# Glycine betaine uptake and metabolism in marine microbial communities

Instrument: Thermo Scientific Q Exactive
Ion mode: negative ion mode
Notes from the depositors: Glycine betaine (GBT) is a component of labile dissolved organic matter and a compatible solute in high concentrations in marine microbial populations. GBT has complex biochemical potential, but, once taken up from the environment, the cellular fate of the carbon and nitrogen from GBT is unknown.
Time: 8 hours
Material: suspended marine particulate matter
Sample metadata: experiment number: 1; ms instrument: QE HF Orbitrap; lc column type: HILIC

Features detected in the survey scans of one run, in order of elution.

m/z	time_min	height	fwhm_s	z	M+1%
149.0458	4.33	2.0e5	8	-	-
118.0398	4.34	4.2e5	9	-	-
141.0003	4.34	1.3e5	14	-	-
123.9008	4.37	8.4e4	7	-	-
114.9349	4.39	5.9e5	6	-	-
88.0027	4.39	1.6e5	72	-	-
162.9590	4.39	1.4e5	19	-	-
336.3270	4.39	1.1e5	8	-	-
121.0507	4.40	6.0e5	5	-	-
163.0615	4.40	5.4e5	11	-	-
134.0349	4.40	5.4e5	13	-	-
105.0445	4.40	5.4e5	11	-	-
107.0432	4.40	5.3e5	5	-	-
136.0505	4.40	4.5e5	11	-	-
130.0399	4.40	4.3e5	12	-	-
133.0508	4.40	4.3e5	12	-	-
150.0662	4.40	4.2e5	6	-	-
147.0665	4.40	4.1e5	9	-	-
186.0777	4.40	3.7e5	9	-	-
61.0043	4.40	3.0e5	35	-	-
177.0773	4.40	2.7e5	11	-	-
71.0125	4.42	7.4e5	38	-	-
60.9566	4.47	3.4e5	39	-	-
311.1687	4.47	1.9e5	67	-	-
61.0173	4.48	5.4e5	6	-	-
228.9314	4.48	1.7e5	17	-	-
239.1398	4.48	1.1e5	5	-	-
281.2483	4.48	1.0e5	25	-	-
122.9664	4.51	1.2e5	15	-	-
227.8559	4.54	2.3e5	29	-	-
92.0241	4.56	9.8e5	5	-	-
159.0666	4.56	9.6e5	4	-	-
163.0615	4.56	8.9e5	5	-	-
134.0348	4.56	8.7e5	5	-	-
186.0777	4.56	8.3e5	5	-	-
150.0662	4.56	7.3e5	4	-	-
136.0505	4.56	7.2e5	5	-	-
123.0552	4.56	6.9e5	6	-	-
144.0556	4.56	6.4e5	4	-	-
122.0347	4.56	5.8e5	4	-	-
162.0663	4.56	5.6e5	6	-	-
175.0617	4.56	5.5e5	5	-	-
138.0661	4.56	5.3e5	6	-	-
110.0347	4.56	5.2e5	6	-	-
96.0555	4.56	4.9e5	5	-	-
173.0822	4.56	4.7e5	4	-	-
149.0457	4.56	4.4e5	5	-	-
146.0712	4.56	4.1e5	5	-	-
135.0664	4.56	3.8e5	7	-	-
177.0772	4.56	3.7e5	5	-	-
239.1056	4.56	2.0e5	7	-	-
97.0394	4.56	2.0e5	18	-	-
180.0932	4.58	4.9e5	12	-	-
61.0269	4.58	3.6e5	42	-	-
72.0078	4.58	1.5e5	15	-	-
73.0282	4.59	6.0e5	49	-	-
178.0802	4.59	2.3e5	32	-	-
134.0712	4.59	1.6e5	7	-	-
90.9701	4.59	1.0e5	6	-	-
473.2821	4.61	9.3e4	7	-	-
60.8694	4.62	8.3e5	18	-	-
135.0964	4.62	1.6e5	12	-	-
239.1125	4.65	9.8e4	10	-	-
130.0399	4.67	6.1e5	7	-	-
114.9350	4.68	6.5e5	24	-	-
61.0269	4.68	3.1e5	22	-	-
194.9051	4.72	2.9e5	72	-	-
188.9386	4.72	2.1e5	21	-	-
154.0865	4.72	1.2e5	9	-	-
336.3269	4.75	1.5e5	11	-	-
60.8694	4.76	6.9e5	6	-	-
180.0893	4.76	2.5e5	36	-	-
61.0037	4.78	2.2e5	10	-	-
141.0003	4.79	1.6e5	12	-	-
100.0391	4.81	1.3e5	11	-	-
87.0187	4.81	1.3e5	32	-	-
61.0063	4.83	2.1e5	7	-	-
80.9155	4.84	1.3e5	15	-	-
128.0341	4.86	1.3e5	6	-	-
61.9912	4.89	1.4e5	7	-	-
159.0664	4.90	2.4e5	6	-	-
138.0661	4.90	1.8e5	14	-	-
87.0075	4.90	1.6e5	34	-	-
214.0799	4.90	1.4e5	31	-	-
146.9649	4.90	1.2e5	9	-	-
110.0347	4.92	2.0e5	14	-	-
227.8540	4.92	2.0e5	7	-	-
74.9894	4.92	1.5e5	16	-	-
131.0702	4.92	1.1e5	22	-	-
115.0752	4.93	4.8e5	312	-	-
122.9663	4.93	1.4e5	10	-	-
107.0239	4.93	1.3e5	4	-	-
96.9761	4.93	1.3e5	16	-	-
131.0351	4.95	2.3e5	6	-	-
171.0666	4.95	2.2e5	6	-	-
162.0662	4.95	1.8e5	5	-	-
239.1060	4.95	1.1e5	9	-	-
102.0548	4.97	1.5e5	55	-	-
228.9314	4.97	1.4e5	22	-	-
80.9155	4.98	1.4e5	7	-	-
339.9039	5.00	5.2e5	104	-	-
61.0367	5.03	1.9e5	8	-	-
213.0728	5.03	1.8e5	7	-	-
115.0388	5.03	1.6e5	30	-	-
145.0509	5.04	9.9e5	5	-	-
92.0241	5.04	9.1e5	7	-	-
136.0505	5.04	6.4e5	8	-	-
68.0129	5.04	6.2e5	7	-	-
82.0285	5.04	6.2e5	4	-	-
120.0555	5.04	5.8e5	6	-	-
105.0445	5.04	5.6e5	5	-	-
134.0348	5.04	5.5e5	5	-	-
111.0552	5.04	5.3e5	4	-	-
133.0508	5.04	5.2e5	7	-	-
121.0507	5.04	4.9e5	9	-	-
123.0552	5.04	4.8e5	5	-	-
81.0445	5.04	4.7e5	4	-	-
148.0505	5.04	4.1e5	4	-	-
186.0778	5.04	4.1e5	6	-	-
95.0238	5.04	3.8e5	6	-	-
99.0188	5.04	3.3e5	6	-	-
97.0395	5.04	2.0e5	10	-	-
239.1397	5.11	1.7e5	41	-	-
222.9697	5.12	8.6e4	7	-	-
129.0911	5.14	1.7e5	7	-	-
336.3273	5.14	1.1e5	18	-	-
61.0358	5.15	4.1e5	31	-	-
122.0348	5.17	1.5e5	9	-	-
88.0027	5.18	1.5e5	32	-	-
183.9736	5.20	5.6e5	25	-	-
227.8508	5.20	2.0e5	45	-	-
137.9394	5.20	1.9e5	47	-	-
96.9762	5.20	1.4e5	12	-	-
261.0961	5.23	3.8e5	35	-	-
227.2012	5.23	2.1e5	21	-	-
60.8694	5.25	6.9e5	4	-	-
60.9786	5.25	2.5e5	10	-	-
96.9588	5.25	2.4e5	27	-	-
124.0505	5.25	1.4e5	9	-	-
117.9275	5.26	2.0e5	108	-	-
311.1687	5.28	1.3e5	9	-	-
132.0556	5.29	8.2e5	5	-	-
171.0664	5.29	3.9e5	4	-	-
159.0665	5.29	2.7e5	5	-	-
118.0398	5.29	2.5e5	6	-	-
148.0505	5.29	2.2e5	14	-	-
186.0778	5.29	1.7e5	13	-	-
89.0231	5.31	9.9e5	30	-	-
61.0267	5.32	3.3e5	65	-	-
154.0864	5.32	1.6e5	33	-	-
96.9685	5.32	1.1e5	7	-	-
100.0392	5.32	9.4e4	13	-	-
114.9350	5.34	6.8e5	33	-	-
129.0910	5.34	1.3e5	10	-	-
134.0461	5.35	8.1e5	28	-	-
87.0187	5.37	1.2e5	10	-	-
94.0286	5.38	3.1e5	18	-	-
114.9350	5.40	6.5e5	7	-	-
213.0727	5.40	1.6e5	8	-	-
122.9663	5.41	1.4e5	27	-	-
61.0164	5.46	9.9e5	7	-	-
188.9387	5.46	1.6e5	65	-	-
63.9994	5.46	1.4e5	19	-	-
61.0044	5.48	4.9e5	6	-	-
60.9564	5.48	3.2e5	26	-	-
162.9591	5.48	2.0e5	96	-	-
157.0114	5.48	1.1e5	12	-	-
133.0509	5.49	4.5e5	5	-	-
163.0614	5.49	3.1e5	7	-	-
84.0078	5.49	2.2e5	65	-	-
213.0886	5.49	1.2e5	5	-	-
225.0889	5.49	1.1e5	5	-	-
91.0289	5.51	9.2e5	7	-	-
120.0555	5.51	8.6e5	4	-	-
65.0133	5.51	8.2e5	4	-	-
145.0509	5.51	8.0e5	4	-	-
92.0241	5.51	7.3e5	4	-	-
82.0285	5.51	6.9e5	5	-	-
121.0507	5.51	6.2e5	7	-	-
123.0552	5.51	5.6e5	4	-	-
68.0130	5.51	5.5e5	6	-	-
136.0504	5.51	5.4e5	4	-	-
111.0552	5.51	5.3e5	4	-	-
148.0506	5.51	4.6e5	7	-	-
159.0666	5.51	4.5e5	5	-	-
118.0398	5.51	4.3e5	9	-	-
134.0349	5.51	4.2e5	4	-	-
150.0662	5.51	4.2e5	7	-	-
110.0347	5.51	4.1e5	6	-	-
124.0504	5.51	4.1e5	7	-	-
130.0399	5.51	4.0e5	8	-	-
171.0666	5.51	3.6e5	7	-	-
157.0511	5.51	3.2e5	5	-	-
107.0239	5.51	3.2e5	5	-	-
65.9972	5.51	3.1e5	8	-	-
99.0187	5.51	3.1e5	10	-	-
138.0661	5.51	2.8e5	8	-	-
122.0348	5.51	2.8e5	7	-	-
147.0665	5.51	2.6e5	11	-	-
95.0238	5.51	2.6e5	7	-	-
